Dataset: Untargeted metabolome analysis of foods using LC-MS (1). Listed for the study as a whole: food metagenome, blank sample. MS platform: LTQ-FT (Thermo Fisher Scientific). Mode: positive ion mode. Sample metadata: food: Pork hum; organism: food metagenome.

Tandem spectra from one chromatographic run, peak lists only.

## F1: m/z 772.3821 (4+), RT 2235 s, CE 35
- mz 710.949; h 18
- mz 746.439; h 29
- mz 957.058; h 57
- mz 957.818; h 58
- mz 988.885; h 19
- mz 994.495; h 32
- mz 995.178; h 100
- mz 1922.526; h 52
- mz 1993.085; h 60
- mz 1993.842; h 28

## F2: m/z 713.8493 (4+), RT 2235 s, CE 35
- mz 649.489; h 9
- mz 737.665; h 17
- mz 775.263; h 8
- mz 827.349; h 14
- mz 865.370; h 45
- mz 893.760; h 54
- mz 903.098; h 100
- mz 1916.100; h 30
- mz 1970.865; h 13
- mz 1984.061; h 20

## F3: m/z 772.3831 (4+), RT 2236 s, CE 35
- mz 746.369; h 27
- mz 800.801; h 17
- mz 876.591; h 22
- mz 915.783; h 14
- mz 951.869; h 19
- mz 957.059; h 65
- mz 957.843; h 31
- mz 988.923; h 22
- mz 994.710; h 100
- mz 1991.201; h 77

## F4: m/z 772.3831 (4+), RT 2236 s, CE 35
- mz 710.976; h 17
- mz 746.410; h 34
- mz 876.750; h 22
- mz 957.332; h 80
- mz 958.213; h 17
- mz 989.021; h 40
- mz 994.906; h 98
- mz 1887.579; h 19
- mz 1978.604; h 100
- mz 1989.717; h 36

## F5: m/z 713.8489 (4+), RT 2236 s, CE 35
- mz 677.539; h 8
- mz 737.747; h 11
- mz 827.392; h 11
- mz 865.446; h 36
- mz 893.806; h 39
- mz 897.148; h 7
- mz 903.133; h 100
- mz 1883.488; h 9
- mz 1997.762; h 8
- mz 1999.659; h 11

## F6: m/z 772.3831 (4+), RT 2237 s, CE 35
- mz 710.288; h 18
- mz 722.476; h 18
- mz 915.615; h 19
- mz 956.964; h 59
- mz 957.638; h 28
- mz 988.776; h 27
- mz 994.657; h 100
- mz 1897.606; h 22
- mz 1951.463; h 20
- mz 1991.714; h 30

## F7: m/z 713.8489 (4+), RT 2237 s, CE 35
- mz 649.510; h 12
- mz 677.721; h 11
- mz 737.952; h 11
- mz 775.278; h 9
- mz 827.466; h 15
- mz 865.565; h 43
- mz 893.531; h 20
- mz 894.214; h 23
- mz 903.244; h 100
- mz 1955.698; h 11

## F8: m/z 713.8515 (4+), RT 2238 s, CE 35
- mz 639.818; h 8
- mz 737.590; h 13
- mz 827.538; h 14
- mz 865.569; h 46
- mz 893.845; h 41
- mz 903.201; h 100
- mz 1936.988; h 10
- mz 1967.612; h 53
- mz 1980.113; h 12
- mz 1982.178; h 13

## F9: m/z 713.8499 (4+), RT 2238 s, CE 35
- mz 670.483; h 5
- mz 677.544; h 6
- mz 737.748; h 12
- mz 775.255; h 5
- mz 827.385; h 14
- mz 865.446; h 33
- mz 893.973; h 44
- mz 903.223; h 100
- mz 1944.963; h 5
- mz 1967.546; h 5

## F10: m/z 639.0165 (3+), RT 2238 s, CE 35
- mz 546.434; h 6
- mz 584.394; h 16
- mz 590.410; h 100
- mz 627.553; h 14
- mz 728.791; h 6
- mz 764.264; h 10
- mz 807.894; h 6
- mz 836.074; h 33
- mz 836.831; h 43
- mz 884.863; h 7

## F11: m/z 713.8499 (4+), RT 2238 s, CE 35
- mz 737.401; h 9
- mz 827.411; h 13
- mz 865.475; h 26
- mz 893.654; h 48
- mz 903.006; h 100
- mz 1918.876; h 10
- mz 1964.233; h 73
- mz 1967.759; h 12
- mz 1977.801; h 13
- mz 1982.701; h 10

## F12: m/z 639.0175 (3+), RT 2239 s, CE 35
- mz 546.385; h 10
- mz 584.461; h 16
- mz 590.333; h 100
- mz 621.569; h 6
- mz 627.590; h 18
- mz 827.286; h 7
- mz 836.360; h 74
- mz 837.176; h 7
- mz 884.767; h 10
- mz 1820.008; h 7

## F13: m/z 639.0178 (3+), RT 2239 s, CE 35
- mz 546.461; h 7
- mz 557.921; h 11
- mz 590.315; h 100
- mz 627.041; h 8
- mz 627.974; h 8
- mz 728.839; h 9
- mz 764.254; h 11
- mz 836.043; h 38
- mz 836.785; h 36
- mz 884.984; h 9

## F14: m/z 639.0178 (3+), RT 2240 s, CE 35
- mz 557.838; h 8
- mz 584.349; h 11
- mz 590.338; h 100
- mz 591.270; h 11
- mz 627.454; h 11
- mz 764.604; h 7
- mz 836.330; h 52
- mz 837.198; h 11
- mz 884.789; h 9
- mz 901.511; h 7

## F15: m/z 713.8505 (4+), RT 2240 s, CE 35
- mz 737.668; h 17
- mz 865.497; h 49
- mz 893.700; h 29
- mz 894.372; h 11
- mz 903.271; h 100
- mz 1914.301; h 15
- mz 1929.544; h 11
- mz 1937.052; h 40
- mz 1988.569; h 35
- mz 1994.505; h 12

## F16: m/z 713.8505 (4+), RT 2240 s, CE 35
- mz 677.694; h 10
- mz 841.435; h 8
- mz 865.360; h 41
- mz 893.689; h 43
- mz 902.973; h 90
- mz 1959.493; h 18
- mz 1970.984; h 16
- mz 1985.837; h 44
- mz 1991.219; h 9
- mz 1996.168; h 100

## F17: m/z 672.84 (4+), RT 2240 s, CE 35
- mz 635.554; h 27
- mz 639.996; h 61
- mz 752.360; h 27
- mz 824.092; h 100
- mz 846.985; h 32
- mz 1932.420; h 19
- mz 1982.171; h 36
- mz 1989.756; h 59
- mz 1993.810; h 30
- mz 1998.912; h 25

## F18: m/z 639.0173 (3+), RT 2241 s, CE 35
- mz 515.147; h 8
- mz 546.416; h 6
- mz 584.428; h 10
- mz 590.419; h 100
- mz 627.594; h 11
- mz 728.716; h 6
- mz 807.879; h 6
- mz 836.309; h 56
- mz 837.174; h 8
- mz 884.834; h 13

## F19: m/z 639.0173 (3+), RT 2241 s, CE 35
- mz 546.360; h 9
- mz 584.291; h 14
- mz 590.368; h 100
- mz 627.398; h 11
- mz 674.618; h 9
- mz 764.397; h 11
- mz 836.374; h 54
- mz 837.148; h 7
- mz 884.862; h 11
- mz 1910.836; h 8

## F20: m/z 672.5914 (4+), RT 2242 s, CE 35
- mz 594.277; h 15
- mz 635.739; h 26
- mz 640.093; h 87
- mz 659.558; h 24
- mz 663.911; h 14
- mz 752.248; h 28
- mz 823.990; h 100
- mz 847.184; h 34
- mz 853.067; h 34
- mz 1947.113; h 12

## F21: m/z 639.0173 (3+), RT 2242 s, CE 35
- mz 515.186; h 6
- mz 546.463; h 6
- mz 584.749; h 13
- mz 590.453; h 100
- mz 627.494; h 9
- mz 764.339; h 7
- mz 807.952; h 5
- mz 836.335; h 46
- mz 837.119; h 16
- mz 884.766; h 8

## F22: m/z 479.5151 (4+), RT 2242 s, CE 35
- mz 438.515; h 7
- mz 443.035; h 100
- mz 546.289; h 5
- mz 552.128; h 6
- mz 557.984; h 86
- mz 579.721; h 8
- mz 584.501; h 10
- mz 590.380; h 66
- mz 628.925; h 6
- mz 664.738; h 11

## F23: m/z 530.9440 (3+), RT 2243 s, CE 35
- mz 475.176; h 32
- mz 475.939; h 5
- mz 502.036; h 3
- mz 507.573; h 93
- mz 638.620; h 90
- mz 639.682; h 3
- mz 650.672; h 5
- mz 703.449; h 4
- mz 712.207; h 100
- mz 760.753; h 12

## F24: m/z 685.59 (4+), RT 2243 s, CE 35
- mz 601.927; h 14
- mz 699.772; h 17
- mz 789.424; h 14
- mz 827.455; h 58
- mz 855.826; h 71
- mz 859.135; h 13
- mz 865.194; h 100
- mz 1911.169; h 31
- mz 1971.910; h 12
- mz 1981.951; h 11

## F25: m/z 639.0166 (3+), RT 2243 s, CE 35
- mz 515.234; h 8
- mz 546.301; h 8
- mz 584.387; h 19
- mz 590.462; h 100
- mz 627.562; h 9
- mz 764.316; h 9
- mz 836.306; h 47
- mz 837.211; h 18
- mz 884.878; h 13
- mz 1825.368; h 7

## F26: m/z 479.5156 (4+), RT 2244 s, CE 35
- mz 443.092; h 100
- mz 539.175; h 6
- mz 552.091; h 8
- mz 558.030; h 96
- mz 584.382; h 13
- mz 590.324; h 72
- mz 591.163; h 6
- mz 629.572; h 5
- mz 664.649; h 6
- mz 1908.337; h 12

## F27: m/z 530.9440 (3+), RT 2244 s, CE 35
- mz 475.289; h 32
- mz 507.635; h 100
- mz 582.750; h 3
- mz 638.432; h 36
- mz 639.110; h 46
- mz 703.226; h 4
- mz 712.170; h 86
- mz 713.150; h 15
- mz 760.416; h 6
- mz 761.110; h 10

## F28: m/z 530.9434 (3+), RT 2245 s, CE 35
- mz 475.186; h 48
- mz 488.269; h 3
- mz 507.582; h 95
- mz 629.882; h 5
- mz 638.636; h 98
- mz 639.650; h 4
- mz 703.314; h 6
- mz 712.218; h 100
- mz 722.457; h 4
- mz 760.688; h 15

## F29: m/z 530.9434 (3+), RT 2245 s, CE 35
- mz 316.288; h 4
- mz 475.260; h 48
- mz 507.617; h 100
- mz 638.713; h 72
- mz 639.661; h 7
- mz 711.953; h 55
- mz 712.647; h 52
- mz 713.629; h 3
- mz 760.671; h 12
- mz 761.571; h 3

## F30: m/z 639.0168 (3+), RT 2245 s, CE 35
- mz 515.155; h 6
- mz 546.538; h 8
- mz 557.953; h 6
- mz 584.502; h 15
- mz 590.435; h 100
- mz 664.699; h 6
- mz 827.472; h 7
- mz 836.308; h 49
- mz 837.238; h 21
- mz 884.825; h 9
